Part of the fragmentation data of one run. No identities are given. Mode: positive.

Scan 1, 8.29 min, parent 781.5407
	230.1129[999]
	231.1156[127]
	343.1939[61]
	411.3395[146]
	439.3409[53]
	552.4230[78]
	779.5530[119]

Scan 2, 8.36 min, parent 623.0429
	125.9926[50]
	290.9265[57]
	331.9530[131]
	351.9596[79]
	354.9442[51]
	371.9679[49]
	393.9695[142]
	413.9802[95]
	415.9756[133]
	455.9862[190]
	475.9940[182]
	477.9858[348]
	478.9906[52]
	540.0067[999]
	541.0090[114]
	558.0176[353]

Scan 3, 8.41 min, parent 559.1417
	80.9463[636]
	95.0840[675]
	224.0659[666]
	226.0386[636]
	281.0539[725]
	286.0083[715]
	301.2086[999]

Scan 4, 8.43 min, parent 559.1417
	80.9474[448]
	223.0701[411]
	224.0638[515]
	225.0432[339]
	225.0625[583]
	227.0364[425]
	233.0787[321]
	283.0494[294]
	285.0157[298]
	287.0079[565]
	300.0612[579]
	301.0609[294]
	301.2105[344]
	355.0712[637]
	356.0770[362]
	357.0685[999]
	358.0627[443]
	371.0912[298]
	557.2585[448]

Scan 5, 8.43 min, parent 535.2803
	73.0480[188]
	207.0352[137]
	223.0644[838]
	225.0434[315]
	266.9991[244]
	281.0515[265]
	285.0129[400]
	287.0117[140]
	299.0615[542]
	300.0584[248]
	355.0701[991]
	357.0709[211]
	434.2451[214]
	435.2543[495]
	436.2539[280]
	447.2188[623]
	462.2435[149]
	463.2914[190]
	506.2253[342]
	507.2786[999]
	508.2911[223]
	509.2855[157]

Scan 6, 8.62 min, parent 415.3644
	123.0800[79]
	151.0747[999]
	152.0781[146]
	161.1315[99]
	177.0915[72]
	191.1070[220]

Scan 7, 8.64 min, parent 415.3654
	81.0700[64]
	93.0688[54]
	111.1181[58]
	123.0801[132]
	148.0522[43]
	151.0753[999]
	152.0767[139]
	177.0936[118]
	191.1051[347]
	273.2227[122]

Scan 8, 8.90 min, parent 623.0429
	291.9381[53]
	331.9554[98]
	351.9654[57]
	393.9687[147]
	413.9763[106]
	415.9724[109]
	455.9851[161]
	457.9845[83]
	475.9952[163]
	477.9876[329]
	540.0047[999]
	541.0142[150]
	558.0189[336]

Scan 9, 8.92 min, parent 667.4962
	86.0982[93]
	116.0693[85]
	229.1555[246]
	411.3418[999]
	412.3427[162]
	413.3495[41]
	439.3341[283]
	440.3428[118]
	552.4304[90]
	664.4395[118]
	664.9323[124]
	665.4938[40]

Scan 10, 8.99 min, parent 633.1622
	73.0461[369]
	169.0493[242]
	209.0322[271]
	223.0643[738]
	225.0676[235]
	226.0622[257]
	267.9987[239]
	282.0561[373]
	283.0470[224]
	285.0202[268]
	298.0859[460]
	300.0625[347]
	355.0717[311]
	356.0701[695]
	357.0663[999]
	358.0659[442]
	359.0661[539]
	360.0366[279]
	361.0206[344]
	371.0976[315]
	373.0961[282]
	375.0766[264]

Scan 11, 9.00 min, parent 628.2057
	73.0456[112]
	167.0533[134]
	223.0626[542]
	224.0685[237]
	225.0410[132]
	239.1046[63]
	266.9963[86]
	281.0473[85]
	282.0559[75]
	285.0097[202]
	297.0776[75]
	299.0602[307]
	300.0622[101]
	341.0235[64]
	355.0681[999]
	356.0697[271]
	357.0698[227]
	359.0260[193]
	371.1037[202]
	373.0881[100]
	429.0821[74]
	625.0293[82]

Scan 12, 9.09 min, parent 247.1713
	83.0596[110]
	107.0615[72]
	124.0870[999]
	125.0945[96]
	148.0853[169]
	165.1062[49]

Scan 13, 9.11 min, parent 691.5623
	80.9464[41]
	265.2555[46]
	319.2253[44]
	355.2638[999]
	356.2644[223]
	357.2694[82]
	373.2762[151]
	374.2788[91]

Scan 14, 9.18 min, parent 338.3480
	67.0548[154]
	69.0697[999]
	71.0856[217]
	72.0437[167]
	79.0540[313]
	81.0700[601]
	83.0855[926]
	86.0605[192]
	93.0698[383]
	95.0850[659]
	97.0648[376]
	97.1006[716]
	100.0754[402]
	107.0853[444]
	109.1009[266]
	111.0796[398]
	114.0910[350]
	121.1008[380]
	125.0970[191]
	128.1061[188]
	135.1158[463]
	149.1320[196]

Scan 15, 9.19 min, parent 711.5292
	184.8833[305]
	216.9173[283]
	321.2417[999]
	322.2475[688]
	361.3186[262]
	413.2672[397]

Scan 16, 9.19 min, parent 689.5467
	141.1286[67]
	149.0993[43]
	227.1822[45]
	247.1723[41]
	281.2477[135]
	299.2578[348]
	300.2622[104]
	319.2366[55]
	355.2640[999]
	356.2655[190]
	373.2743[107]

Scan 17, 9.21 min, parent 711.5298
	177.0880[158]
	321.2421[999]
	322.2453[284]
	360.3234[122]
	545.2819[146]

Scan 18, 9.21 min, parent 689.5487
	64.9762[52]
	90.9780[56]
	105.0748[59]
	127.0757[58]
	141.1250[86]
	206.9310[133]
	221.1863[48]
	227.1421[53]
	245.1483[132]
	245.2233[66]
	253.2562[89]
	263.2390[92]
	281.2457[151]
	282.2586[50]
	299.2578[378]
	300.2672[68]
	353.1572[59]
	355.2639[999]
	356.2645[312]
	373.2710[175]
	374.2761[90]
	442.7452[53]

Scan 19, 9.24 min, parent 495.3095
	90.9724[698]
	111.0799[766]
	184.8880[999]
	191.0734[572]
	284.8180[620]
	289.1388[815]
	360.3170[950]

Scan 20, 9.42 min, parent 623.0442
	289.9424[79]
	331.9517[70]
	351.9583[73]
	393.9708[165]
	395.9686[56]
	413.9804[87]
	415.9716[78]
	455.9904[149]
	475.9948[138]
	477.9899[271]
	478.9768[49]
	540.0060[999]
	541.0093[59]
	558.0171[226]
	559.0210[70]

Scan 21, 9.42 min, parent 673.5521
	95.0848[93]
	109.1010[60]
	110.1050[59]
	121.1018[79]
	149.1301[115]
	163.1479[87]
	189.1621[82]
	195.1369[138]
	201.1668[81]
	215.1808[61]
	229.1965[60]
	243.2050[54]
	247.1681[159]
	265.2537[62]
	281.2491[85]
	283.2703[61]
	299.2571[258]
	300.2626[62]
	303.3068[67]
	338.3432[99]
	357.2784[999]
	358.2791[216]

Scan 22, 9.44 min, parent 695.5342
	80.9469[55]
	184.8910[41]
	216.9229[43]
	229.1540[84]
	284.8159[101]
	321.2413[999]
	322.2437[241]
	360.3259[53]
	439.3731[208]
	440.3780[91]
	467.3618[86]

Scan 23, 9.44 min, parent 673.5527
	121.0985[79]
	123.1152[73]
	135.1165[180]
	141.1252[97]
	147.1148[64]
	149.1319[61]
	161.1311[233]
	175.1508[97]
	181.1197[105]
	207.1354[55]
	235.2429[58]
	247.1670[89]
	253.2563[145]
	263.2336[82]
	275.2021[77]
	281.2462[194]
	299.2598[563]
	300.2603[117]
	338.3449[73]
	357.2793[999]
	358.2811[248]
	359.2834[56]

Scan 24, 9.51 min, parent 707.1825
	115.9642[192]
	223.0656[390]
	224.0667[345]
	225.0557[222]
	227.0407[288]
	284.8206[225]
	286.0114[282]
	299.0616[462]
	341.0300[234]
	345.0257[210]
	355.0741[504]
	356.0693[540]
	357.0666[999]
	358.0692[228]
	359.0280[231]
	360.0303[504]
	373.0986[225]
	429.0847[222]
	430.0868[213]
	431.0800[294]
	448.1134[324]
	703.5415[207]

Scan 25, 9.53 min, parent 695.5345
	80.9466[295]
	190.9046[215]
	229.1622[288]
	284.8129[477]
	319.2203[247]
	321.2397[448]
	437.2108[189]
	693.5071[999]

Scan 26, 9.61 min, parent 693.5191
	190.9043[999]
	267.1234[696]
	300.8066[651]
	322.2401[685]
	360.3249[651]

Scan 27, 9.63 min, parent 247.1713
	66.0337[78]
	83.0591[64]
	107.0609[231]
	124.0871[999]
	125.0900[136]
	148.0857[238]
	165.1134[46]

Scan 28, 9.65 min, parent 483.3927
	95.0857[630]
	107.0854[342]
	109.1006[500]
	111.1159[249]
	121.1009[402]
	123.0786[212]
	123.1164[321]
	133.1001[214]
	135.1149[565]
	137.1332[237]
	147.1176[249]
	149.0970[532]
	161.1310[297]
	175.1486[618]
	189.1640[432]
	191.1815[832]
	201.1646[202]
	231.1725[237]
	233.1904[560]
	245.1898[214]
	277.1776[316]
	287.2383[999]

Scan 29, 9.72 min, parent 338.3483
	67.0542[213]
	69.0702[692]
	72.0796[159]
	79.0539[465]
	81.0698[601]
	83.0851[999]
	84.0865[203]
	86.0597[196]
	93.0701[326]
	95.0859[911]
	97.0657[421]
	97.1021[553]
	100.0741[413]
	107.0861[515]
	109.1012[535]
	111.0799[397]
	111.1168[200]
	114.0921[219]
	121.1012[596]
	125.0969[212]
	135.1161[405]
	149.1300[217]

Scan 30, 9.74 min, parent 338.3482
	67.0553[241]
	69.0698[985]
	71.0843[347]
	79.0538[415]
	81.0692[404]
	83.0854[999]
	85.1024[194]
	86.0600[239]
	88.0760[285]
	93.0699[501]
	95.0848[719]
	97.0644[608]
	97.1002[961]
	100.0758[544]
	107.0855[448]
	109.1005[474]
	111.0806[303]
	111.1168[274]
	114.0906[188]
	121.1004[253]
	135.1153[303]
	296.3347[234]

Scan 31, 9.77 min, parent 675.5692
	93.0701[45]
	121.1007[45]
	135.1172[48]
	149.1336[78]
	163.1459[63]
	247.2450[44]
	261.1870[47]
	265.2518[134]
	275.2100[57]
	283.2646[106]
	284.2675[42]
	339.2675[89]
	357.2787[999]
	358.2839[215]
	673.5366[43]

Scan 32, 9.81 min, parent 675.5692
	95.0855[54]
	111.1164[48]
	135.1169[93]
	147.1152[57]
	149.1320[95]
	163.1507[87]
	195.1369[59]
	221.1550[97]
	229.1934[49]
	247.1712[71]
	261.1840[108]
	265.2498[90]
	275.2032[49]
	283.2602[107]
	299.2592[113]
	300.2599[77]
	321.2625[65]
	338.3477[82]
	339.2667[200]
	357.2784[999]
	358.2865[188]
	673.5034[47]

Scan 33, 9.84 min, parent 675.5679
	83.0844[57]
	123.1158[71]
	141.1266[82]
	147.1169[76]
	161.1308[55]
	163.1458[67]
	189.1608[72]
	215.1807[80]
	221.1521[66]
	245.2267[63]
	249.1800[64]
	253.2553[89]
	263.2375[58]
	275.2039[71]
	281.2476[196]
	283.2613[103]
	299.2577[530]
	300.2614[126]
	311.2686[89]
	339.2709[192]
	357.2794[999]
	358.2805[280]

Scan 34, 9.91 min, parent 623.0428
	331.9546[78]
	351.9515[53]
	393.9702[192]
	413.9775[176]
	415.9752[153]
	455.9868[176]
	457.9789[81]
	475.9942[251]
	477.9868[446]
	540.0059[999]
	541.0115[121]
	558.0138[290]

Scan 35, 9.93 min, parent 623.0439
	125.9904[53]
	331.9536[102]
	351.9587[57]
	393.9707[235]
	413.9763[164]
	415.9710[128]
	455.9846[138]
	457.9885[59]
	475.9931[185]
	477.9882[375]
	520.0035[53]
	540.0057[999]
	541.0097[99]
	558.0175[309]

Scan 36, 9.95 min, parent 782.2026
	90.9746[414]
	216.9217[402]
	284.8168[682]
	324.9613[402]
	355.0677[999]
	373.0933[438]
	374.0984[426]
	463.2740[353]
	601.0035[390]

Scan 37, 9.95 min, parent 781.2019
	83.0860[268]
	223.0657[616]
	224.0694[210]
	281.0481[259]
	283.0493[196]
	284.8117[235]
	286.0147[232]
	299.0626[643]
	300.0624[345]
	301.0748[204]
	355.0743[999]
	356.0745[745]
	357.0693[878]
	358.0637[375]
	359.0291[632]
	360.0323[511]
	361.0253[312]
	371.1012[397]
	373.0974[281]
	429.0828[323]
	429.1085[257]
	431.0880[439]

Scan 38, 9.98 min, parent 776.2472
	73.0463[87]
	223.0627[301]
	224.0627[74]
	267.0050[70]
	281.0518[152]
	285.0079[120]
	297.0804[124]
	299.0594[271]
	300.0634[102]
	341.0178[111]
	355.0708[999]
	356.0706[263]
	357.0705[213]
	359.0284[189]
	360.0323[131]
	371.1012[353]
	372.0986[63]
	415.0328[65]
	429.0834[204]
	430.0805[77]
	445.1244[199]
	503.1100[82]

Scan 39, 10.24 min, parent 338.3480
	67.0550[196]
	69.0695[738]
	71.0860[280]
	79.0543[497]
	81.0694[321]
	83.0488[264]
	83.0855[999]
	86.0592[386]
	93.0693[541]
	95.0857[549]
	97.0647[301]
	97.1011[712]
	100.0748[402]
	107.0862[350]
	109.1000[337]
	111.0803[311]
	111.1168[211]
	114.0911[440]
	135.1181[512]
	139.1112[211]
	149.1330[284]
	163.1470[244]

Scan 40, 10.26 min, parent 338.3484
	67.0544[225]
	69.0700[727]
	71.0856[248]
	79.0546[365]
	81.0691[355]
	83.0856[999]
	86.0598[221]
	93.0699[319]
	95.0860[595]
	97.0654[350]
	97.1012[590]
	100.0746[283]
	107.0847[248]
	109.1010[277]
	111.0802[435]
	114.0909[344]
	121.1002[362]
	125.0951[330]
	128.1061[183]
	135.1159[435]
	149.1349[119]
	153.1242[127]

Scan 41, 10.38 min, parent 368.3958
	69.0708[486]
	73.0476[407]
	80.9472[283]
	88.0762[332]
	102.0900[999]
	123.0405[310]
	123.0785[265]
	268.9724[261]
	284.2942[296]

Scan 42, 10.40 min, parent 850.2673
	223.0643[211]
	224.0658[62]
	239.0939[58]
	281.0512[110]
	285.0098[65]
	297.0847[143]
	298.0841[72]
	299.0622[266]
	300.0630[73]
	301.0609[62]
	341.0155[74]
	355.0698[999]
	356.0714[377]
	357.0699[194]
	359.0285[257]
	371.1013[688]
	372.1030[303]
	373.0933[168]
	429.0891[360]
	430.0896[222]
	445.1187[254]
	446.1183[97]

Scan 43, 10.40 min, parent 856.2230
	223.0629[300]
	281.0536[153]
	297.0847[169]
	299.0603[188]
	300.0598[145]
	301.0611[157]
	355.0696[688]
	356.0719[807]
	357.0682[999]
	358.0651[286]
	359.0291[337]
	360.0281[191]
	371.1016[696]
	372.1025[367]
	373.1000[527]
	429.0880[190]
	430.0852[204]
	431.0881[297]
	432.0797[185]
	445.1262[206]
	446.1223[146]
	447.1177[173]

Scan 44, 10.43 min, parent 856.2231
	283.0527[211]
	285.0082[227]
	298.0843[215]
	299.0611[193]
	301.0591[315]
	343.0177[222]
	355.0701[970]
	356.0672[385]
	357.0695[999]
	358.0684[229]
	359.0247[204]
	360.0324[181]
	361.0314[188]
	371.0986[552]
	372.1044[199]
	373.0946[319]
	374.0928[285]
	429.0941[220]
	430.0882[315]
	431.0937[253]
	447.1211[231]
	519.2632[179]

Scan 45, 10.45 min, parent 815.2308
	73.0476[99]
	80.9473[93]
	149.0450[141]
	167.0571[127]
	221.0823[114]
	225.0498[93]
	239.0952[297]
	267.0013[87]
	281.0513[172]
	285.0095[120]
	299.0616[345]
	300.0620[98]
	311.1405[125]
	340.1580[82]
	355.0707[999]
	356.0702[381]
	357.0760[145]
	359.0290[202]
	360.0312[93]
	385.1784[81]
	415.0365[219]
	429.0862[111]

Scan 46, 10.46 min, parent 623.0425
	331.9510[89]
	351.9588[79]
	353.9553[41]
	373.9703[46]
	393.9750[129]
	395.9709[49]
	413.9827[60]
	415.9753[116]
	455.9867[78]
	475.9960[172]
	477.9909[282]
	478.9797[42]
	520.0033[47]
	540.0068[806]
	541.0121[85]
	558.0186[344]
	559.0160[66]
	623.0342[999]

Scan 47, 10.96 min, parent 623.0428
	181.0863[109]
	217.0945[94]
	290.9256[150]
	331.9492[102]
	351.9659[119]
	353.9538[80]
	355.0743[137]
	393.9711[241]
	395.9802[136]
	413.9755[177]
	415.9750[95]
	455.9889[121]
	457.9855[140]
	459.4902[95]
	475.9979[123]
	477.9926[205]
	540.0060[999]
	541.0022[109]
	558.0163[326]
	621.4161[87]

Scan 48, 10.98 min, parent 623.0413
	80.9476[99]
	118.9763[75]
	216.9231[170]
	223.0982[97]
	269.9366[105]
	283.1220[115]
	288.8261[87]
	307.1475[76]
	315.1877[123]
	331.1950[73]
	331.9423[97]
	343.1645[129]
	393.9718[154]
	415.9768[104]
	455.9850[248]
	475.9998[135]
	477.9866[298]
	540.0065[999]
	558.0132[167]
	602.0212[122]
	620.4121[167]
	621.4001[91]

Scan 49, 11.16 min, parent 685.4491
	158.9628[563]
	205.0510[539]
	216.9223[722]
	226.9591[999]
	237.1105[547]
	238.1195[587]
	252.9667[476]
	279.1208[516]
	286.1133[452]
	295.1527[563]
	389.1992[531]
	409.2599[516]
	481.2439[468]
	683.6375[484]

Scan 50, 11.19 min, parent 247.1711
	83.0607[125]
	107.0621[52]
	124.0867[999]
	125.0908[76]
	135.9710[40]
	148.0860[163]
	165.1114[50]

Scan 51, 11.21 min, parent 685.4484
	685.4370[999]

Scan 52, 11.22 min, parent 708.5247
	226.9504[113]
	237.1175[47]
	293.1370[62]
	363.1733[42]
	378.9984[44]
	439.2002[67]
	495.2684[339]
	496.2718[86]
	519.2794[42]
	551.3297[654]
	552.3315[239]
	553.3381[89]
	607.3909[999]
	608.3985[428]
	609.3991[59]
	663.4520[767]
	664.4597[201]
	665.4614[74]

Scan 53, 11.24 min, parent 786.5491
	122.0955[772]
	123.0987[109]
	124.0870[999]
	125.0920[118]
	179.1082[52]
	226.9482[62]
	311.1556[61]
	325.1640[79]
	407.2458[62]
	495.2682[186]
	496.2687[59]
	551.3297[415]
	607.3936[423]
	608.3931[308]
	663.4576[335]
	664.4641[90]
	783.1853[112]

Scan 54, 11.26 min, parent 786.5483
	122.0966[299]
	123.0444[52]
	123.0997[74]
	124.0863[999]
	125.0862[129]
	158.9615[56]
	207.1025[71]
	293.1287[55]
	304.2364[57]
	305.0940[52]
	361.1602[54]
	495.2676[72]
	551.3243[133]
	552.3298[77]
	583.0107[55]
	607.3892[346]
	608.3932[165]
	663.4490[374]
	664.4634[67]
	664.4977[85]
	717.0132[53]
	784.2117[55]

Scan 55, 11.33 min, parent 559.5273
	90.9765[772]
	158.9624[999]
	197.0790[772]
	216.9312[742]
	237.1047[649]
	250.1119[659]
	329.1698[608]
	340.9762[618]
	387.1020[608]
	461.3240[639]
	557.3817[680]

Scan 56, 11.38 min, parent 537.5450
	90.9778[74]
	115.9613[45]
	123.0419[74]
	156.9911[57]
	158.9608[70]
	179.0661[45]
	181.0829[92]
	184.8833[53]
	237.1090[65]
	249.1131[52]
	273.0713[54]
	279.1553[58]
	281.2952[267]
	282.2803[999]
	283.2792[129]
	287.1389[49]
	299.3023[171]
	305.1490[46]
	325.1584[70]
	381.8038[68]
	469.2142[58]

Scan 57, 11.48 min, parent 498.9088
	90.9766[70]
	97.0694[49]
	123.0437[74]
	137.0566[53]
	140.0711[72]
	158.9642[348]
	195.0987[52]
	226.9512[999]
	235.0905[58]
	237.1125[52]
	249.1494[59]
	251.1332[66]
	253.1009[112]
	295.1127[53]
	296.9904[60]
	365.1523[64]
	383.1571[74]
	497.1998[53]
	497.2420[110]
	497.2744[97]

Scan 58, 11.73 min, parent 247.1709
	66.0340[57]
	107.0607[132]
	124.0875[999]
	125.0899[85]
	148.0875[217]

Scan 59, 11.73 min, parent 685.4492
	90.9753[530]
	148.9813[403]
	153.0964[381]
	203.1046[342]
	216.9222[640]
	226.9531[707]
	242.9274[635]
	311.1479[419]
	315.1904[740]
	683.6284[999]

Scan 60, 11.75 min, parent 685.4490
	90.9785[418]
	107.9732[349]
	181.0876[443]
	200.9538[364]
	209.0779[305]
	216.9209[281]
	217.0127[281]
	226.9535[999]
	235.1342[340]
	243.9436[340]
	291.1245[286]
	321.1761[290]
	343.2243[374]
	355.2134[369]
	563.2321[290]
	571.5169[305]
	683.6484[596]

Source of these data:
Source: Homo sapiens
Instrument: maXis
Preparation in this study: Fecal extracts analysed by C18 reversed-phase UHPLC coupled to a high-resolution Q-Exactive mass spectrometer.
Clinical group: healthy
Material: feces
Title: IBD Severity Part 2 Human Samples
Tags: Human, IBD, Fecal, Serum
MassIVE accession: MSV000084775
